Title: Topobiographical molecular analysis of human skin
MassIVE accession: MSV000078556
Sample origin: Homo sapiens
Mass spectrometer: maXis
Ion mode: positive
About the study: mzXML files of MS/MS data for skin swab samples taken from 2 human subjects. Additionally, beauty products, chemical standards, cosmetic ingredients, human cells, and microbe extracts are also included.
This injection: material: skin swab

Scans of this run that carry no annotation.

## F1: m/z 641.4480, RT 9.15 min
over 40%: 637.966; 638.469; 638.968
10 to 40%: 641.448; 639.470
up to 10%: 173.153; 411.356; 629.954; 115.111; 629.453; 243.174; 371.236; 630.462; 231.194; 543.397; 117.091; 214.156; 330.236; 637.539; 309.275; 621.409; 445.311

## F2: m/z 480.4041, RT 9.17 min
over 40%: 179.107
10 to 40%: 111.043; 133.099; 161.094; 143.083; 105.072; 283.176; 465.372; 162.096
up to 10%: 97.068; 106.073; 180.110; 149.811; 108.088; 185.093; 177.111; 95.049; 119.047; 135.122; 183.213; 311.287; 141.111

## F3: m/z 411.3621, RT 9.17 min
over 40%: 411.361
10 to 40%: 177.092; 395.372; 251.039; 273.170
up to 10%: 377.185; 133.099; 148.106; 252.048; 281.237; 183.108; 103.055; 207.170; 107.045; 321.221; 395.293; 226.092; 241.194; 313.669; 351.254; 358.203; 101.057

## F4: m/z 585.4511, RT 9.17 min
over 40%: 411.361; 412.365
10 to 40%: 585.451; 397.348; 413.368; 145.101; 583.444; 293.212; 135.117; 294.214; 177.160
up to 10%: 398.347; 365.132; 149.128; 159.138; 137.129; 214.153; 279.200; 284.263; 550.418; 93.070; 107.048

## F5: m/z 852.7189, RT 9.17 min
over 40%: 852.713; 283.262; 284.266
10 to 40%: 601.440; 365.137; 398.175; 679.505; 147.120; 231.148; 446.129
up to 10%: 117.068; 135.039; 289.181; 295.073; 372.096; 795.670; 224.071; 141.113; 175.130; 187.149; 335.236; 445.370

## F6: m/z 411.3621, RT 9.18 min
over 40%: 411.361
10 to 40%: 177.087; 201.108; 251.043
up to 10%: 377.261; 195.121; 409.349; 143.085; 195.098; 394.333; 273.172; 105.034; 190.175; 109.103; 123.039; 125.130; 105.071; 147.081; 200.064; 252.045; 409.257; 91.054

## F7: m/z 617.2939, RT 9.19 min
over 40%: 617.292
10 to 40%: 615.452
up to 10%: 117.090; 173.153; 309.275; 395.365; 177.091; 233.171; 269.238; 135.115; 112.089; 396.363; 161.101; 311.283; 187.111; 281.243; 129.056; 581.459; 108.086; 224.100; 455.284; 204.173

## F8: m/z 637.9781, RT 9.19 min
over 40%: 635.990; 635.488
10 to 40%: 626.975; 627.477; 173.152; 629.448
up to 10%: 117.089; 115.111; 233.174; 411.365; 269.716; 175.131; 369.262; 627.981; 630.453; 629.961; 118.091; 115.074; 252.185; 356.782; 214.147; 628.479

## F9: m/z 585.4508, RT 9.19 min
over 40%: 411.359
10 to 40%: 277.179; 283.254; 583.432; 295.190; 412.365; 241.185; 553.441; 296.192; 259.166; 565.449; 183.102; 117.094; 348.268; 387.263; 311.297; 547.424; 119.082; 252.156; 344.228
up to 10%: 123.078; 311.231

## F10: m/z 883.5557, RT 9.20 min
over 40%: 883.550
10 to 40%: 879.728; 545.232; 400.185; 177.090
up to 10%: 881.669; 366.134; 435.170; 309.275; 279.227; 340.326; 846.654; 105.035; 589.414; 278.155; 339.328; 399.177; 540.423; 631.408; 578.318; 866.654; 403.252

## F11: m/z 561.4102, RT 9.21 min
over 40%: 561.410
10 to 40%: 559.393; 544.514; 217.146
up to 10%: 545.500; 197.223; 275.121; 523.416; 379.299; 186.117; 228.133; 260.226; 195.137; 261.254; 285.239; 325.286; 528.459; 120.084; 135.120; 277.210; 546.510; 171.111

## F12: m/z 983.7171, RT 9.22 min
over 40%: 983.716
10 to 40%: 335.218; 671.488; 685.461; 980.772; 672.490; 979.763; 686.467; 981.770
up to 10%: 317.211; 277.205; 336.223; 687.465; 558.373; 375.250; 638.459; 295.234; 963.737; 376.255; 133.108; 627.116; 673.498

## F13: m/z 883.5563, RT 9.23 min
over 40%: 883.554
10 to 40%: 881.622; 340.332; 365.131; 345.129; 339.323; 880.654
up to 10%: 879.752; 880.716; 173.125; 546.240; 880.601; 540.423; 879.712; 761.522; 241.200; 243.177; 545.237; 179.101; 561.336; 107.086; 341.298

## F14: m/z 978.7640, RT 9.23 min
over 40%: 978.760
10 to 40%: 277.218; 335.220; 685.459; 375.255
up to 10%: 671.483; 631.491; 975.675; 107.085; 175.146; 686.458; 976.722; 119.087; 369.255; 505.351; 157.102; 227.143; 843.619; 114.100; 91.053; 165.126; 163.110

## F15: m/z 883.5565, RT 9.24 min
over 40%: 883.555
10 to 40%: 365.135; 880.740; 339.327; 178.093; 546.239; 629.394; 105.032; 177.088; 879.751
up to 10%: 881.571; 598.397; 881.640; 743.539; 105.066; 309.278; 880.648; 133.089; 187.084; 141.118; 235.061; 367.287

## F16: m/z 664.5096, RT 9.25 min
over 40%: 664.506
10 to 40%: 661.537; 661.472; 656.502; 283.260; 662.540; 395.366; 662.477; 117.089; 293.170; 327.757; 655.983
up to 10%: 411.367; 563.378; 662.179; 255.113; 173.150; 319.176; 299.241; 411.266; 366.128; 612.136

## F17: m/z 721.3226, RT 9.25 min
over 40%: 721.316; 283.259
10 to 40%: 227.200; 719.504; 199.174; 284.262; 119.086; 234.147; 255.228; 718.500; 717.482; 718.544; 718.593; 330.235; 365.127; 211.201; 236.154; 651.516; 417.828; 109.101; 326.262
up to 10%: 106.033

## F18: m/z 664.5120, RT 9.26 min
over 40%: 664.510
10 to 40%: 365.136; 173.151
up to 10%: 656.505; 662.533; 655.998; 661.836; 661.536; 661.451; 658.964; 662.461; 231.198; 662.589; 495.264; 233.171; 325.189; 109.062; 233.111; 291.206; 596.404; 117.088; 321.241

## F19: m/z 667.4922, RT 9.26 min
over 40%: 667.489; 664.507; 665.012; 665.510
10 to 40%: 656.497; 655.997; 115.111; 233.173; 663.555; 407.364; 269.727
up to 10%: 365.141; 293.171; 173.154; 289.239; 663.819; 658.466; 155.109; 231.192; 117.089; 305.137; 415.316

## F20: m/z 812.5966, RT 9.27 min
over 40%: 810.114; 810.620; 812.597; 283.263; 809.609
10 to 40%: 117.090; 808.689; 365.135; 284.263; 232.193; 810.705; 231.190; 261.221; 115.108; 796.634; 285.259; 563.373
up to 10%: 187.114; 298.732; 222.149; 645.441; 133.084

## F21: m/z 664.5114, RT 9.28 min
over 40%: 664.509
10 to 40%: 655.996
up to 10%: 656.500; 365.134; 658.970; 115.109; 173.152; 117.093; 159.134; 662.509; 657.005; 175.137; 658.473; 661.468; 662.468; 234.175; 661.850; 291.210; 372.242; 305.248; 309.283; 305.210

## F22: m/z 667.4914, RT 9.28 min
over 40%: 664.507; 667.489; 665.011; 665.512
10 to 40%: 173.152; 655.990; 115.111
up to 10%: 656.497; 233.175; 658.472; 231.195; 659.473; 658.972; 295.195; 269.719; 298.741; 175.130; 214.154; 117.090; 174.154; 656.996; 243.177

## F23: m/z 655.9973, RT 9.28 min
over 40%: 411.362; 655.999
10 to 40%: 412.362; 309.278; 338.106; 233.170; 339.110; 173.152; 231.193; 401.225; 379.253; 283.259; 267.155; 653.527; 117.086; 653.466
up to 10%: 413.368; 236.242; 243.174; 310.225; 250.201; 321.243

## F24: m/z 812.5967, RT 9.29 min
over 40%: 809.614; 812.591; 810.116; 810.619; 283.263
10 to 40%: 173.153; 117.089; 808.691; 365.135; 808.625; 804.584; 231.191; 811.093; 174.155
up to 10%: 483.365; 366.131; 385.250; 810.498; 288.134; 115.115; 233.180; 679.454

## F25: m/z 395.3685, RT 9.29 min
over 40%: 395.366
10 to 40%: 377.324; 133.100; 159.113; 117.068; 275.284; 145.102; 105.069; 195.120; 241.193; 287.271; 177.090; 95.086; 213.160; 393.350
up to 10%: 169.083; 117.083; 343.229; 105.030; 109.101; 139.148; 227.059

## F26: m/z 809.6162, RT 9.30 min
over 40%: 809.616; 283.262
10 to 40%: 173.152; 117.091; 284.265; 115.109; 807.599
up to 10%: 365.133; 806.592; 807.539; 231.195; 808.023; 185.134; 371.242; 805.549; 281.239; 307.273; 251.207; 310.277; 516.372; 807.139; 366.143

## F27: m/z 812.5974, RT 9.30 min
over 40%: 812.592; 810.115; 809.613; 810.617
10 to 40%: 173.153; 283.262; 808.686; 284.267; 115.111; 117.091
up to 10%: 802.112; 233.170; 801.593; 337.118; 291.210; 809.417; 262.705; 365.138; 545.368; 646.456; 209.116; 226.960

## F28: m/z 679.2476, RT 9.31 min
over 40%: 365.134; 337.104; 283.261
10 to 40%: 366.133; 677.611; 676.605; 677.516; 338.106; 677.460
up to 10%: 361.238; 676.474; 173.153; 284.264; 379.245; 153.087; 261.147; 267.168; 676.512; 297.172; 367.141; 285.264; 215.175

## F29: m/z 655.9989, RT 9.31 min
over 40%: 655.995; 173.153; 401.229; 298.737; 653.524; 327.759
10 to 40%: 309.278; 379.248; 652.517; 231.192; 269.717; 233.174; 361.232; 299.238; 115.109; 307.264; 380.246; 283.263; 313.158; 338.107; 385.799; 343.230

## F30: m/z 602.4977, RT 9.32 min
over 40%: 227.126; 317.169; 245.136; 567.461; 365.133; 397.364; 568.468; 228.131; 277.181
10 to 40%: 318.170; 565.452; 398.365; 599.453; 227.167; 173.135; 209.186; 243.127; 113.057; 257.214; 313.269; 286.254; 297.194
